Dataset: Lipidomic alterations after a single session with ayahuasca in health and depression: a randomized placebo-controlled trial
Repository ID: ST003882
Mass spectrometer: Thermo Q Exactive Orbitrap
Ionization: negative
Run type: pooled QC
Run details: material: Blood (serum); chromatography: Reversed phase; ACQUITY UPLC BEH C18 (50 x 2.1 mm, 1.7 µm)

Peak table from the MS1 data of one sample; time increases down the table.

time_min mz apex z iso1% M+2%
9.16 215.0098 2.5e5 - - -
9.16 199.1340 2.0e5 - - -
9.16 466.2652 1.9e5 - - -
9.16 522.2382 1.7e5 - - -
9.16 371.1706 1.7e5 - - -
9.16 159.1025 1.5e5 - - -
9.16 227.1290 1.4e5 - - -
9.16 597.2189 1.3e5 - - -
9.16 116.9285 1.3e5 - - -
9.16 379.2519 1.3e5 - - -
9.16 219.9990 1.3e5 - - -
9.17 387.3295 2.6e5 - - -
9.17 336.9641 1.2e5 - - -
9.17 448.9978 1.1e5 - - -
9.18 407.2928 2.1e5 - - -
9.18 155.1076 1.4e5 - - -
9.18 340.3299 1.2e5 - - -
9.18 276.9428 1.1e5 - - -
9.19 586.3339 3.2e5 - - -
9.19 579.5348 2.1e5 - - -
9.19 558.3010 2.1e5 - - -
9.19 269.0133 1.9e5 - - -
9.19 216.9173 1.8e5 - - -
9.19 461.2396 1.2e5 - - -
9.20 561.3253 1.8e5 - - -
9.20 217.0863 1.4e5 - - -
9.20 369.3013 1.3e5 - - -
9.20 687.3084 1.2e5 - - -
9.22 339.3266 4.4e5 - - -
9.22 203.0297 2.6e5 - - -
9.22 693.3006 2.1e5 - - -
9.22 221.9992 2.0e5 - - -
9.22 173.1182 1.4e5 - - -
9.22 159.9754 1.4e5 - - -
9.22 127.0400 1.2e5 - - -
9.22 428.9154 1.2e5 - - -
9.22 197.3092 9.0e4 - - -
9.23 641.2613 3.1e5 - - -
9.23 698.3283 2.3e5 - - -
9.23 588.3065 1.8e5 - - -
9.23 391.3053 1.7e5 - - -
9.23 449.0986 1.6e5 - - -
9.24 216.9879 1.5e5 - - -
9.24 241.1445 1.4e5 - - -
9.25 864.5754 4.3e5 - - -
9.25 239.1288 1.9e5 - - -
9.25 677.2901 1.5e5 - - -
9.25 215.1287 1.4e5 - - -
9.25 532.2865 1.4e5 - - -
9.25 343.1763 1.3e5 - - -
9.25 270.2524 1.1e5 - - -
9.26 465.0483 2.2e5 - - -
9.26 365.0317 2.1e5 - - -
9.26 767.2853 1.9e5 - - -
9.26 389.2904 1.8e5 - - -
9.26 529.2690 1.7e5 - - -
9.26 433.3164 1.7e5 - - -
9.26 157.0505 1.6e5 - - -
9.26 516.9344 1.4e5 - - -
9.26 535.3858 1.3e5 - - -
9.26 378.9847 1.3e5 - - -
9.26 411.3484 1.3e5 - - -
9.26 327.2540 1.3e5 - - -
9.28 434.8609 1.6e5 - - -
9.28 336.9097 1.4e5 - - -
9.28 217.1081 1.3e5 - - -
9.29 639.5683 3.6e5 - - -
9.29 213.0153 1.4e5 - - -
9.29 615.5230 1.3e5 - - -
9.30 132.8678 1.9e5 - - -
9.30 204.0263 1.5e5 - - -
9.30 283.1917 1.4e5 - - -
9.31 465.0382 2.6e5 - - -
9.31 216.9194 1.7e5 - - -
9.31 294.1789 1.4e5 - - -
9.31 182.9885 1.3e5 - - -
9.31 219.9990 1.2e5 - - -
9.31 180.0666 1.0e5 - - -
9.33 465.2536 2.2e5 - - -
9.33 548.3146 2.2e5 - - -
9.33 643.3554 1.8e5 1 54 -
9.33 517.2796 1.6e5 - - -
9.33 122.0329 1.4e5 - - -
9.33 171.0200 1.3e5 - - -
9.33 315.1811 1.1e5 - - -
9.33 371.2081 1.1e5 - - -
9.33 301.1295 9.9e4 - - -
9.33 439.3793 9.0e4 - - -
9.34 465.2629 3.5e5 - - -
9.34 369.3010 1.6e5 - - -
9.34 353.3426 1.4e5 - - -
9.34 361.0116 1.3e5 - - -
9.34 445.2435 1.1e5 - - -
9.35 141.0112 2.9e5 - - -
9.35 403.2333 1.4e5 - - -
9.35 141.0244 1.2e5 - - -
9.35 457.2446 1.1e5 - - -
9.36 354.0138 1.4e5 - - -
9.36 134.8655 1.1e5 - - -
9.36 690.3648 1.0e5 - - -
9.37 865.5791 2.1e5 - - -
9.37 562.2891 1.9e5 - - -
9.37 681.3023 1.7e5 - - -
9.37 614.9840 1.2e5 - - -
9.37 361.1867 1.1e5 - - -
9.37 651.2473 1.0e5 - - -
9.37 145.0869 9.9e4 - - -
9.37 765.3418 9.4e4 - - -
9.39 173.1182 1.4e5 - - -
9.39 313.2388 1.2e5 - - -
9.39 333.1556 1.2e5 - - -
9.39 461.2401 1.2e5 - - -
9.39 391.3058 1.1e5 - - -
9.39 431.0298 1.1e5 - - -
9.39 303.1811 8.9e4 - - -
9.40 479.3747 1.5e5 - - -
9.40 377.0037 1.3e5 - - -
9.40 231.0873 1.3e5 - - -
9.40 412.9507 1.0e5 - - -
9.40 155.1077 9.0e4 - - -
9.41 521.2783 2.1e5 - - -
9.41 484.2649 1.3e5 - - -
9.42 217.0889 2.0e5 - - -
9.42 478.9860 1.4e5 - - -
9.42 314.9157 1.3e5 - - -
9.42 619.3251 1.3e5 - - -
9.42 255.1239 1.3e5 - - -
9.42 148.9701 1.2e5 - - -
9.43 216.9887 1.8e5 - - -
9.43 245.1031 1.3e5 - - -
9.44 471.2917 2.2e5 - - -
9.44 465.0444 1.9e5 - - -
9.44 803.2625 1.6e5 - - -
9.44 285.2071 1.6e5 - - -
9.44 378.9849 1.2e5 - - -
9.44 269.0134 1.1e5 - - -
9.44 666.3181 1.0e5 - - -
9.46 227.0926 1.3e5 - - -
9.46 496.3395 1.1e5 - - -
9.46 307.9931 1.0e5 - - -
9.46 669.2574 1.0e5 - - -
9.47 870.6235 2.2e5 - - -
9.47 141.0123 2.2e5 - - -
9.47 336.9643 1.7e5 - - -
9.47 169.0169 1.6e5 - - -
9.47 215.1289 1.6e5 - - -
9.47 331.1763 1.4e5 - - -
9.47 512.3288 1.4e5 - - -
9.47 123.9020 1.3e5 - - -
9.47 204.0264 1.2e5 - - -
9.47 227.1290 1.2e5 - - -
9.47 186.1135 1.2e5 - - -
9.47 545.0150 1.0e5 - - -
9.48 283.1916 1.5e5 - - -
9.48 301.9803 1.1e5 - - -
9.48 294.1795 9.4e4 - - -
9.49 156.9984 1.9e5 - - -
9.49 665.5832 1.5e5 - - -
9.49 311.9017 1.2e5 - - -
9.49 134.8653 1.0e5 - - -
9.51 285.2709 1.6e5 - - -
9.52 228.0453 2.4e5 - - -
9.52 217.0173 1.7e5 - - -
9.52 614.9849 1.4e5 - - -
9.52 623.5622 1.4e5 - - -
9.52 157.0505 1.3e5 - - -
9.52 141.0242 1.1e5 - - -
9.52 688.3108 9.8e4 - - -
9.53 259.1187 1.8e5 - - -
9.53 510.3563 1.6e5 - - -
9.53 588.3067 1.4e5 - - -
9.53 194.9281 1.3e5 - - -
9.53 215.1652 1.2e5 - - -
9.53 350.9476 1.1e5 - - -
9.53 216.9843 1.0e5 - - -
9.54 112.0015 1.2e5 - - -
9.55 178.0954 1.2e5 - - -
9.55 405.2132 9.3e4 - - -
9.57 276.9314 1.4e5 - - -
9.57 343.1760 1.4e5 - - -
9.57 415.1977 1.3e5 - - -
9.57 285.2073 1.3e5 - - -
9.57 743.2942 1.2e5 - - -
9.57 197.9631 1.1e5 - - -
9.57 359.2077 1.1e5 - - -
9.58 235.9536 2.7e5 - - -
9.58 209.9342 1.3e5 - - -
9.58 305.1606 1.2e5 - - -
9.58 375.2387 1.2e5 - - -
9.58 137.0245 1.2e5 - - -
9.58 693.3016 1.0e5 - - -
9.59 377.0040 1.7e5 - - -
9.59 361.0117 1.6e5 - - -
9.59 229.1443 1.2e5 - - -
9.59 437.2761 1.2e5 - - -
9.59 741.3341 9.5e4 - - -
9.59 291.0076 8.1e4 - - -
9.60 371.1705 1.4e5 - - -
9.60 418.9134 1.3e5 - - -
9.60 269.0132 1.3e5 - - -
9.60 433.2447 1.1e5 - - -
9.61 313.9309 2.8e5 - - -
9.61 532.9815 1.5e5 - - -
9.61 301.1293 1.4e5 - - -
9.61 333.1556 1.3e5 - - -
9.61 364.8891 1.3e5 - - -
9.61 347.1713 1.2e5 - - -
9.61 225.1134 1.2e5 - - -
9.61 486.3101 1.2e5 - - -
9.63 234.1580 1.9e5 - - -
9.63 870.6223 1.8e5 - - -
9.63 287.9114 1.4e5 - - -
9.63 134.8651 1.2e5 - - -
9.64 441.0181 2.3e5 - - -
9.64 216.9884 1.8e5 - - -
9.64 173.0818 1.7e5 - - -
9.64 162.0196 1.5e5 - - -
9.64 387.3299 1.2e5 - - -
9.64 206.9804 1.2e5 - - -
9.64 155.1077 1.1e5 - - -
9.64 226.1450 1.1e5 - - -
9.65 137.0274 4.3e5 - - -
9.65 241.1445 1.7e5 - - -
9.65 345.2282 1.2e5 - - -
9.65 159.9755 1.2e5 - - -
9.65 314.9156 1.1e5 - - -
9.65 116.9286 1.1e5 - - -
9.66 224.9929 1.7e5 - - -
9.66 336.9643 1.3e5 - - -
9.66 344.9990 1.0e5 - - -
9.68 200.1737 1.5e5 - - -
9.69 141.0112 2.7e5 - - -
9.69 239.1288 1.5e5 - - -
9.69 219.9991 1.1e5 - - -
9.69 407.2651 1.1e5 - - -
9.69 494.8988 8.3e4 - - -
9.69 184.0978 8.1e4 - - -
9.70 255.9489 1.7e5 - - -
9.70 202.9970 1.6e5 - - -
9.70 512.3268 1.4e5 - - -
9.70 229.1079 1.3e5 - - -
9.70 301.1656 9.5e4 - - -
9.70 271.1914 9.2e4 - - -
9.71 490.8728 1.4e5 - - -
9.71 461.2400 1.3e5 - - -
9.71 579.5347 1.3e5 - - -
9.71 241.1808 1.2e5 - - -
9.71 644.3569 1.2e5 - - -
9.71 213.0155 1.1e5 - - -
9.71 713.2978 1.0e5 - - -
9.71 375.2936 1.0e5 - - -
9.72 353.3425 2.8e5 - - -
9.72 217.1081 1.7e5 - - -
9.72 363.0424 1.2e5 - - -
9.72 347.1713 1.1e5 - - -
9.72 126.9872 1.1e5 - - -
9.72 327.1448 9.6e4 - - -
9.72 345.1922 9.5e4 - - -
9.72 239.0940 8.1e4 - - -
9.74 389.1819 1.5e5 - - -
9.74 189.9796 1.2e5 - - -
9.74 478.9853 1.1e5 - - -
9.74 475.2544 1.1e5 - - -
9.75 301.0108 1.5e5 - - -
9.75 127.0400 1.4e5 - - -
9.75 227.1289 1.3e5 - - -
9.75 245.9967 1.1e5 - - -
9.75 122.0329 1.1e5 - - -
9.75 112.0016 1.0e5 - - -
9.75 892.6082 1.0e5 - - -
9.75 294.1794 9.1e4 - - -
9.75 669.2563 9.1e4 - - -
9.76 264.9463 1.9e5 - - -
9.76 537.3812 1.4e5 - - -
9.76 741.3344 1.3e5 - - -
9.76 463.3283 1.1e5 - - -
9.76 453.3949 1.0e5 - - -
9.76 227.0924 9.8e4 - - -
9.77 217.0138 4.4e5 - - -
9.77 375.1663 1.5e5 - - -
9.77 291.0076 8.8e4 - - -
9.78 371.2075 1.2e5 - - -
9.79 217.0868 1.7e5 - - -
9.79 298.2468 1.3e5 - - -
9.79 182.9886 1.2e5 - - -
9.79 341.2696 1.1e5 - - -
9.81 428.9152 1.4e5 - - -
9.81 361.1867 1.3e5 - - -
9.81 153.0920 1.0e5 - - -
9.81 141.0921 9.9e4 - - -
9.82 311.9015 1.4e5 - - -
9.82 317.1969 1.3e5 - - -
9.82 169.0170 1.1e5 - - -
9.83 630.3423 1.4e5 - - -
9.83 252.9787 1.4e5 - - -
9.83 448.9968 1.3e5 - - -
9.83 761.5971 1.3e5 - - -
9.83 341.1964 1.2e5 - - -
9.83 355.9777 1.2e5 - - -
9.83 158.9889 1.1e5 - - -
9.83 116.9286 9.7e4 - - -
9.83 241.1808 9.7e4 - - -
9.83 245.1030 9.1e4 - - -
9.84 137.0275 3.7e5 - - -
9.84 216.9193 1.6e5 - - -
9.84 551.3631 1.0e5 - - -
9.86 459.2603 1.4e5 - - -
9.86 173.0818 1.3e5 - - -
9.86 389.1821 1.1e5 - - -
9.87 213.0156 1.1e5 - - -
9.87 227.0923 1.1e5 - - -
9.87 305.1606 8.4e4 - - -
9.88 359.0840 1.4e5 - - -
9.88 378.9850 1.4e5 - - -
9.88 209.0043 1.2e5 - - -
9.88 327.1448 1.2e5 - - -
9.88 545.0152 1.1e5 - - -
9.88 445.2439 1.1e5 - - -
9.89 531.2839 1.4e5 - - -
9.89 492.9616 1.1e5 - - -
9.89 359.2076 1.1e5 - - -
9.90 686.5684 1.6e5 - - -
9.90 619.5669 1.5e5 - - -
9.90 387.3295 1.2e5 - - -
9.90 194.9280 9.7e4 - - -
9.92 495.3363 2.4e5 - - -
9.92 229.0446 1.4e5 - - -
9.92 475.2545 1.4e5 - - -
9.92 453.3952 1.2e5 - - -
9.92 407.2652 1.1e5 - - -
9.92 315.1812 1.1e5 - - -
9.92 854.5923 9.6e4 - - -
9.93 271.2281 1.5e5 - - -
9.93 123.9020 1.5e5 - - -
9.93 681.3021 1.4e5 - - -
9.93 369.3009 1.4e5 - - -
9.93 465.3518 1.2e5 - - -
9.93 312.8994 1.2e5 - - -
9.94 216.0043 1.4e5 - - -
9.94 336.9517 1.4e5 - - -
9.94 474.8539 1.2e5 - - -
9.94 141.0921 1.1e5 - - -
9.94 677.2903 8.4e4 - - -
9.95 209.9689 2.1e5 - - -
9.95 209.9341 1.2e5 - - -
9.95 473.2789 9.3e4 - - -
9.96 301.0777 1.7e5 - - -
9.96 742.3364 1.4e5 - - -
9.96 393.1711 1.1e5 - - -
9.98 653.5831 2.4e5 - - -
9.98 558.3018 1.9e5 - - -
9.98 637.3058 1.7e5 - - -
9.98 698.3293 1.5e5 - - -
9.98 465.0389 1.2e5 - - -
9.98 550.8398 1.2e5 - - -
9.98 276.9431 1.1e5 - - -
9.99 253.2173 2.0e5 - - -
9.99 203.9827 1.6e5 - - -
9.99 140.9729 1.4e5 - - -
9.99 221.9992 1.1e5 - - -
10.00 278.0010 1.2e5 - - -
10.01 122.0328 1.3e5 - - -
10.02 410.4091 1.5e5 - - -
10.02 407.2823 1.4e5 - - -
10.02 375.1659 1.4e5 - - -
10.02 375.8944 1.3e5 - - -
10.04 441.0178 1.7e5 - - -
10.04 125.0971 1.7e5 - - -
10.04 268.9015 1.4e5 - - -
10.04 605.4792 1.3e5 - - -
10.04 396.8765 1.3e5 - - -
10.04 252.9787 1.2e5 - - -
10.04 197.9631 1.2e5 - - -
10.05 467.2861 1.9e5 - - -
10.05 255.1239 1.7e5 - - -
10.05 248.0800 1.5e5 - - -
10.05 345.2283 1.4e5 - - -
10.05 415.1974 1.3e5 - - -
10.05 661.3479 1.3e5 - - -
10.05 669.2570 1.3e5 - - -
10.05 226.1451 1.2e5 - - -
10.05 178.1237 1.2e5 - - -
10.06 686.5687 1.8e5 - - -
10.06 393.2676 1.4e5 - - -
10.06 659.5499 1.3e5 - - -
10.06 347.1711 1.1e5 - - -
10.06 123.9021 1.0e5 - - -
10.07 331.1399 2.7e5 - - -
10.07 379.2521 1.8e5 - - -
10.07 922.5784 1.4e5 - - -
10.07 407.1869 1.4e5 - - -
10.07 371.2075 1.3e5 - - -
10.07 333.1553 1.0e5 - - -
10.08 621.5822 2.2e5 - - -
10.08 507.4784 2.1e5 - - -
10.08 562.2885 1.5e5 - - -
10.08 363.0425 1.4e5 - - -
10.08 243.1602 1.4e5 - - -
10.10 403.1969 1.8e5 - - -
10.11 585.3304 3.7e5 1 40 -
